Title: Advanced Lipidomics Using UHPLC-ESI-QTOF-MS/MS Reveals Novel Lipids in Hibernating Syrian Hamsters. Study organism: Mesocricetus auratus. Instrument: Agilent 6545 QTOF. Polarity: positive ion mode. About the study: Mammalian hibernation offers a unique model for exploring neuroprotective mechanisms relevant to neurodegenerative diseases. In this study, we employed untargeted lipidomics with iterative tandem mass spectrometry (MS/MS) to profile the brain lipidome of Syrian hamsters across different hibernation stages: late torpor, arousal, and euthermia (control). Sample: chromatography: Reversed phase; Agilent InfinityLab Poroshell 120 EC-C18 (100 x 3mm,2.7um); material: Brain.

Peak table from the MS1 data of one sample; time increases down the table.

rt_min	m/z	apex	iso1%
18.32	238.093	4.8e2	-
18.33	110.071	4.3e2	-
18.35	130.086	5.0e2	-
18.35	162.112	4.1e2	-
18.36	182.166	4.0e2	-
18.36	138.127	3.7e2	-
18.36	208.133	4.2e2	-
18.38	238.093	4.7e2	-
18.39	252.123	4.2e2	-
18.40	135.044	4.2e2	-
18.40	148.954	5.7e2	-
18.42	130.086	4.3e2	-
18.45	287.207	4.4e2	-
18.45	238.093	4.0e2	-
18.46	252.123	4.9e2	-
18.48	188.968	3.9e2	-
18.50	156.077	5.0e2	-
18.51	100.112	4.0e2	-
18.51	100.076	3.9e2	-
18.51	286.231	3.8e2	-
18.51	110.071	3.7e2	-
18.51	126.111	6.0e2	-
18.51	279.093	3.9e2	-
18.52	184.170	4.1e2	-
18.54	124.112	4.6e2	-
18.55	252.124	4.1e2	-
18.56	520.332	4.1e2	-
18.57	343.296	4.2e2	-
18.59	399.315	4.0e2	-
18.64	476.306	4.3e2	-
18.64	238.093	4.0e2	-
18.64	279.093	3.8e2	-
18.65	110.071	4.4e2	-
18.66	157.170	4.4e2	-
18.67	178.122	6.6e2	-
18.67	130.086	5.5e2	-
18.67	188.969	4.5e2	-
18.68	250.144	6.0e2	-
18.68	206.915	4.4e2	-
18.68	309.227	3.9e2	-
18.69	138.128	4.4e2	-
18.71	287.207	4.1e2	-
18.71	124.112	5.9e2	-
18.73	112.095	3.8e2	-
18.74	135.044	4.0e2	-
18.75	176.139	5.5e2	-
18.75	162.112	4.8e2	-
18.76	157.170	4.0e2	-
18.77	258.181	4.0e2	-
18.78	558.420	3.9e2	-
18.79	343.296	4.4e2	-
18.81	287.207	5.1e2	-
18.81	148.954	4.7e2	-
18.81	279.093	4.0e2	-
18.81	206.916	4.2e2	-
18.82	300.201	3.9e2	-
18.83	228.900	3.9e2	-
18.85	157.170	3.7e2	-
18.86	162.112	5.1e2	-
18.86	130.086	3.9e2	-
18.87	230.957	4.5e2	-
18.89	124.112	4.3e2	-
18.93	208.133	3.8e2	-
18.94	558.420	4.0e2	-
18.95	101.107	4.4e2	-
18.95	126.111	4.3e2	-
18.97	130.086	4.2e2	-
